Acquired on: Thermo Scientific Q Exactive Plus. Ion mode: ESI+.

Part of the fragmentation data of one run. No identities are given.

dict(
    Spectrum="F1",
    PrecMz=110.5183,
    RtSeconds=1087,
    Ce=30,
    m_z=np.array([58.3606, 61.1987, 70.6078]),
    rel=np.array([73, 88, 100])
)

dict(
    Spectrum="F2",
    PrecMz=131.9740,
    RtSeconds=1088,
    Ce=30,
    m_z=np.array([72.9376, 88.0043, 89.0022, 90.9479, 97.0096, 98.0072, 111.0207, 113.9641, 115.9644, 131.9743]),
    rel=np.array([16, 100, 22, 7, 79, 38, 15, 11, 19, 7])
)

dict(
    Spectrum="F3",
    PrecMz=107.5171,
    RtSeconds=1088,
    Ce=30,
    m_z=np.array([55.5379, 62.3052, 97.4254, 100.3534, 102.4179]),
    rel=np.array([79, 82, 100, 97, 92])
)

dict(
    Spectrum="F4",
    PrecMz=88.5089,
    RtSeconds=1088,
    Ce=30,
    m_z=np.array([55.9350, 70.9422, 71.9298, 71.9407, 72.9375, 74.9980, 77.9990, 84.0030, 86.0065, 87.0041]),
    rel=np.array([9, 5, 2, 5, 39, 11, 8, 4, 19, 100])
)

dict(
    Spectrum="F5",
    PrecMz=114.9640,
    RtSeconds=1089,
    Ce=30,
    m_z=np.array([51.7211, 57.5487, 76.5321, 102.1983]),
    rel=np.array([84, 100, 100, 89])
)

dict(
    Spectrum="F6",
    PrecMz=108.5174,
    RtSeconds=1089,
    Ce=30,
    m_z=np.array([56.5194, 106.2667]),
    rel=np.array([84, 100])
)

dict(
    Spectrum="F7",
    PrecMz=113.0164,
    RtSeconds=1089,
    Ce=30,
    m_z=np.array([66.5559, 67.2188, 70.3104, 71.1842, 104.8355]),
    rel=np.array([97, 100, 93, 99, 91])
)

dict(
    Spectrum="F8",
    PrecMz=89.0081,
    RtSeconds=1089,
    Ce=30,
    m_z=np.array([55.9350, 70.9423, 71.9407, 72.9376, 74.9980, 77.9991, 86.0065, 87.0041]),
    rel=np.array([6, 2, 2, 29, 5, 9, 6, 100])
)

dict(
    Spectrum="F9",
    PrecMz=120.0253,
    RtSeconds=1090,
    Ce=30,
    m_z=np.array([70.9428, 97.4250, 105.1379]),
    rel=np.array([71, 100, 73])
)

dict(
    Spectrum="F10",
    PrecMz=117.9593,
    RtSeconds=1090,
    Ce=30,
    m_z=np.array([50.7101, 54.8509, 70.2513, 70.6050, 70.6089, 76.6575, 77.3264, 79.6454, 101.4841, 113.3044]),
    rel=np.array([86, 94, 79, 92, 85, 84, 89, 70, 95, 100])
)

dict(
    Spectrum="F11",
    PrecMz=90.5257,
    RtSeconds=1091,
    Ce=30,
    m_z=np.array([55.0424, 55.9351, 56.9356, 57.9355, 59.9309, 65.0392, 71.9299, 72.0813, 72.9376, 73.9381, 74.9380, 77.9993, 78.9993, 84.9461, 87.0042, 88.0043, 89.0021]),
    rel=np.array([3, 7, 3, 28, 5, 3, 4, 6, 36, 11, 3, 3, 4, 4, 36, 100, 15])
)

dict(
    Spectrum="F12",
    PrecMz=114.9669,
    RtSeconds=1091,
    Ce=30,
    m_z=np.array([57.8428, 58.0951, 58.8098, 68.5054, 69.5999, 70.2136, 80.0925, 80.4882, 82.5741, 101.2631, 109.0153]),
    rel=np.array([47, 48, 42, 47, 100, 50, 43, 46, 42, 51, 41])
)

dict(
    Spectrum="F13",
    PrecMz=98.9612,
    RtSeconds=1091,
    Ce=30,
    m_z=np.array([56.0503, 57.9354, 71.0416, 72.9378, 83.0858, 87.0042, 88.0045, 97.0098]),
    rel=np.array([12, 94, 12, 58, 14, 100, 28, 40])
)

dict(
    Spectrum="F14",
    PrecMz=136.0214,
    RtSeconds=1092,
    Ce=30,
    m_z=np.array([50.6913, 81.4214, 85.6774, 88.7854, 89.3564, 136.0215]),
    rel=np.array([48, 41, 41, 43, 43, 100])
)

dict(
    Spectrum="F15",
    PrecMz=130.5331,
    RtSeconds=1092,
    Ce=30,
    m_z=np.array([51.2846, 55.3211, 56.1748, 58.2577, 58.6615, 70.6050, 70.6090, 76.5736, 83.6647, 87.0041, 97.0094, 99.5121]),
    rel=np.array([44, 38, 42, 42, 49, 36, 42, 37, 42, 100, 50, 47])
)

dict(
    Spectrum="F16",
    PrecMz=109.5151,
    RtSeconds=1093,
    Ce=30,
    m_z=np.array([59.6220, 60.7411, 79.0876]),
    rel=np.array([85, 87, 100])
)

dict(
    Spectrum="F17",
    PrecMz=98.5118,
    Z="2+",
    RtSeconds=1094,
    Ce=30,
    m_z=np.array([55.9351, 56.9429, 57.9354, 63.3085, 69.9891, 72.9376, 79.0547, 81.0701, 86.4942, 87.0041, 90.9477, 96.0093, 97.0094, 98.5122, 113.9636, 115.9644, 116.9718, 131.9737, 138.5048, 154.9902]),
    rel=np.array([7, 43, 55, 8, 16, 80, 10, 27, 8, 85, 14, 12, 17, 14, 100, 13, 13, 40, 7, 7])
)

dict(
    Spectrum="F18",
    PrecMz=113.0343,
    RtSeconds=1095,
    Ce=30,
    m_z=np.array([54.4478, 55.3747, 55.9845, 75.4933, 75.4976, 84.1009, 93.4235, 97.4237]),
    rel=np.array([94, 96, 96, 96, 94, 100, 97, 97])
)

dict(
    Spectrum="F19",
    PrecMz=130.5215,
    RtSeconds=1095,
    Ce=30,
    m_z=np.array([56.7608, 68.3400, 70.6049, 73.6014, 91.5299]),
    rel=np.array([60, 100, 70, 79, 69])
)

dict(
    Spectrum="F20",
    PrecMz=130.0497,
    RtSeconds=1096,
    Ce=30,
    m_z=np.array([62.1841, 84.2371, 85.3035, 90.1596, 96.2207, 100.5741, 106.3675, 108.7124, 125.8827]),
    rel=np.array([81, 82, 100, 95, 87, 93, 83, 92, 78])
)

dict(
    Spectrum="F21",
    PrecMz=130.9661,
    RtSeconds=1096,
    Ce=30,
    m_z=np.array([59.9487, 87.0041, 88.0045, 97.0093]),
    rel=np.array([60, 100, 74, 82])
)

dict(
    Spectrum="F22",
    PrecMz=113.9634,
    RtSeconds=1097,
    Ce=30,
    m_z=np.array([55.0323, 55.3027, 55.6260, 69.7793, 69.7826]),
    rel=np.array([72, 72, 73, 100, 76])
)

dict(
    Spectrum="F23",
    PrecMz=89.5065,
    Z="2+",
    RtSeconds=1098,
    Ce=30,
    m_z=np.array([55.9350, 72.9376, 74.9980, 75.4964, 77.9991, 84.5015, 86.5056, 87.0041, 87.5057, 89.5068, 96.0093, 97.0096, 98.5120, 108.9583, 110.0200, 112.9667, 113.9637, 114.9660, 115.9640, 116.9719, 131.9742, 154.9902]),
    rel=np.array([5, 24, 3, 4, 6, 2, 3, 86, 4, 2, 15, 2, 22, 12, 2, 3, 100, 2, 4, 2, 57, 13])
)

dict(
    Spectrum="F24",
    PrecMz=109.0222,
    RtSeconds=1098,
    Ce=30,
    m_z=np.array([64.4446, 74.9657, 87.9476, 101.9632]),
    rel=np.array([88, 85, 99, 100])
)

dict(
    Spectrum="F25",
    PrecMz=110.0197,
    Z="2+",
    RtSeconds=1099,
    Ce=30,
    m_z=np.array([50.3295, 51.5985, 66.6343, 70.0685, 76.2338, 88.5852, 90.8833, 94.6502, 94.8231, 176.2153, 212.9404]),
    rel=np.array([72, 76, 78, 89, 89, 79, 90, 78, 91, 100, 87])
)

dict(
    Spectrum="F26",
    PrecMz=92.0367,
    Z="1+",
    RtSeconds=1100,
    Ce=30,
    m_z=np.array([52.0187, 59.9308, 89.0020, 90.0008]),
    rel=np.array([34, 28, 100, 20])
)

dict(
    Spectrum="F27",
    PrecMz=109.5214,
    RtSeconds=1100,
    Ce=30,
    m_z=np.array([70.0444, 92.5041]),
    rel=np.array([100, 48])
)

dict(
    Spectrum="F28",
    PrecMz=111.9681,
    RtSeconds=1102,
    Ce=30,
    m_z=np.array([53.4626, 56.0110, 57.2748]),
    rel=np.array([92, 85, 100])
)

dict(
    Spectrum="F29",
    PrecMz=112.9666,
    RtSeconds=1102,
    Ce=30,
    m_z=np.array([50.4054, 53.1238, 59.8695, 64.0994, 75.2429, 97.4235]),
    rel=np.array([83, 85, 93, 88, 82, 100])
)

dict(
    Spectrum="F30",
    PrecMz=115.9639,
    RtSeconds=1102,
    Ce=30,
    m_z=np.array([60.3766, 110.0170]),
    rel=np.array([96, 100])
)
